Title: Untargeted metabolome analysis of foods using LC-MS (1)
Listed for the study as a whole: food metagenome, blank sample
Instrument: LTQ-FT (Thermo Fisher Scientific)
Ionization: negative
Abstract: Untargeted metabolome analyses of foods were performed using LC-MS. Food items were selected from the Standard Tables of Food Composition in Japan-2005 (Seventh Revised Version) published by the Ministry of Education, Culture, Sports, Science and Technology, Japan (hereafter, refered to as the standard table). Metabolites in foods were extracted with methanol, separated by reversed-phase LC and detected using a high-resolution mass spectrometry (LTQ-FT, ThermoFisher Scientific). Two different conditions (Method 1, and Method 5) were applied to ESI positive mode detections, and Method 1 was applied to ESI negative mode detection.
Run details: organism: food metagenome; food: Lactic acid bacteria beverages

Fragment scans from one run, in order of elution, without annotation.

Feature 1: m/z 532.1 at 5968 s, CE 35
242.7 12
244.0 13
257.4 6
271.0 6
284.9 16
299.0 5
313.2 7
341.1 14
355.0 4
369.2 6
397.2 6
431.4 5
464.5 7
471.5 4
480.7 5
488.5 5
494.6 6
496.1 100
497.4 25
513.6 16
514.4 28

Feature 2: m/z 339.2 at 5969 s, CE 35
169.9 6
183.0 87
184.1 14
197.1 9
198.2 4
239.1 9
254.9 5
265.2 6
275.4 5
295.3 6
321.3 100
323.3 11
339.3 10

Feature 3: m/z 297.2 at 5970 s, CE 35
183.0 64
184.1 8
225.3 11
253.3 100
279.2 42
297.2 7

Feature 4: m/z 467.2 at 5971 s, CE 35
449.3 100
450.4 26

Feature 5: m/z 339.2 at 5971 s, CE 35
169.9 10
183.0 100
184.0 9
197.1 11
198.0 6
239.2 9
265.2 8
275.3 4
277.2 5
295.3 9
311.5 9
321.3 91
323.3 11
339.4 5

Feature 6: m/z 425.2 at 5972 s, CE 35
155.0 5
179.1 5
188.0 6
225.0 6
231.3 5
240.9 11
257.4 11
270.9 13
301.0 7
321.5 4
331.1 9
335.4 7
337.3 12
357.3 18
363.6 54
367.7 6
379.2 15
381.5 18
383.1 9
389.0 4
390.0 12
396.4 7
397.3 33
407.4 100
416.6 27
425.2 7

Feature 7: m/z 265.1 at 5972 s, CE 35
96.9 100
98.0 7

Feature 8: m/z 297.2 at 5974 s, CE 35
183.0 58
184.0 16
225.3 15
253.3 100
279.2 45
297.2 5

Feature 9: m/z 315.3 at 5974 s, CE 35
253.3 100
279.1 4
296.6 5
297.3 80

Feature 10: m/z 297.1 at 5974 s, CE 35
183.1 49
184.0 8
225.2 11
237.2 5
253.3 100
279.2 50
297.2 6

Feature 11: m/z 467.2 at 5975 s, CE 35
448.3 5
449.4 100
450.4 31

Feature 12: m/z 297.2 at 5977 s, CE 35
183.0 64
184.0 9
225.2 12
253.3 100
279.2 35
297.2 7

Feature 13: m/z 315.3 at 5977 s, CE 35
253.4 100
297.3 88

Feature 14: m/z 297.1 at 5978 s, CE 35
183.0 66
184.0 8
197.1 5
225.2 15
233.3 6
237.3 5
253.2 100
279.3 53
297.2 4

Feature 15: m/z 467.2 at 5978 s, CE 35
449.3 100
450.3 31
451.3 5

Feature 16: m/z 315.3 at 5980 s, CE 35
253.3 100
271.1 7
297.3 85

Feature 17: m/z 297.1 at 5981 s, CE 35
183.0 56
184.0 9
225.3 13
253.3 100
279.3 45
297.3 6

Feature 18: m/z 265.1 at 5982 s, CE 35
96.9 100
211.3 7
222.1 5
249.2 5

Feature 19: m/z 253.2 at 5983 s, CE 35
167.1 5
185.1 6
193.1 5
194.8 4
207.1 5
209.0 13
211.0 17
211.9 7
217.8 4
223.1 6
225.2 100
235.2 32
237.3 79
249.0 5

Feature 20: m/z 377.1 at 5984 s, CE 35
341.2 100
359.3 32

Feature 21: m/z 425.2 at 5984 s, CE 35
145.2 4
171.3 4
226.1 7
256.2 6
279.0 11
309.3 5
310.9 7
319.0 10
325.0 7
328.2 7
329.4 4
335.1 7
337.5 14
341.5 7
351.3 19
353.4 9
363.2 57
364.3 17
365.4 7
371.5 20
379.1 9
380.4 20
381.2 15
381.9 6
389.6 24
398.2 6
407.3 100
408.1 25
409.4 13

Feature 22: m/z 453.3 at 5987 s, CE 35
390.3 4
407.5 100
435.3 14

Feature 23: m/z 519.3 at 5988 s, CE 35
265.1 11
465.2 4
473.5 6
475.3 27
476.3 11
477.4 4
501.5 100
502.5 30
503.5 47
504.5 9

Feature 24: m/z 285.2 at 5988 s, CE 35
239.4 11
241.2 16
267.1 100
268.1 10
269.1 5

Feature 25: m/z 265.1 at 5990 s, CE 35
96.8 100

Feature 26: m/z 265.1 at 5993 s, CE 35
96.8 100

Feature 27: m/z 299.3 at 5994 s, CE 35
143.0 8
171.2 8
185.0 8
199.3 8
225.3 6
226.3 4
227.2 4
253.2 61
254.2 34
255.3 32
263.2 21
279.3 6
280.3 17
281.3 100
283.2 12

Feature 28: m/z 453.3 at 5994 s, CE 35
395.5 6
407.4 100
434.7 8
435.4 14

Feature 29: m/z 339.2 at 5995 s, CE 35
182.9 100
184.0 12
239.2 4
265.2 11
275.2 5
295.2 5
321.3 60
322.0 4
323.4 9
339.4 10

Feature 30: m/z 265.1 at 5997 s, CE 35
96.9 100

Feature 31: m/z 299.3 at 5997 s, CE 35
143.0 8
171.1 8
185.0 6
199.3 15
225.3 10
227.2 7
253.2 59
254.3 23
255.2 27
263.4 17
280.4 21
281.3 100
283.3 7

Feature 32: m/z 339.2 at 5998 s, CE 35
183.0 100
184.1 18
197.1 9
239.2 5
265.3 7
271.5 4
275.4 8
277.3 7
295.3 14
321.2 95
322.0 5
323.3 10
339.4 10

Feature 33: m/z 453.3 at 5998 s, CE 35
391.6 5
407.4 100
435.1 10

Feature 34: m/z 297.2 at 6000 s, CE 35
183.0 50
183.9 8
225.2 14
253.3 100
279.3 42

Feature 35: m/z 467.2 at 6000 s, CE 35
449.3 100
450.4 30
451.4 5

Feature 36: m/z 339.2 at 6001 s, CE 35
169.9 5
183.0 100
184.0 8
197.0 9
265.2 7
267.3 5
275.3 5
277.2 4
295.3 13
321.3 71
323.3 8
339.3 14

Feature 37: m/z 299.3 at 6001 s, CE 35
86.9 11
171.3 9
199.3 19
200.3 6
211.3 5
215.2 4
225.5 6
226.2 5
227.3 8
237.5 11
238.5 5
242.9 5
253.3 82
254.4 37
255.4 26
256.3 28
261.5 5
263.2 11
264.1 9
268.2 7
271.3 4
281.4 100
282.3 73
283.0 7
284.2 8
285.2 7

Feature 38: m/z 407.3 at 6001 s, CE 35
389.3 61
390.4 100

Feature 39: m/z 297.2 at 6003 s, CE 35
183.0 51
184.0 8
225.2 13
237.2 5
253.3 100
279.2 48

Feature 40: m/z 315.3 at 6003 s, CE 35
253.3 100
297.2 94
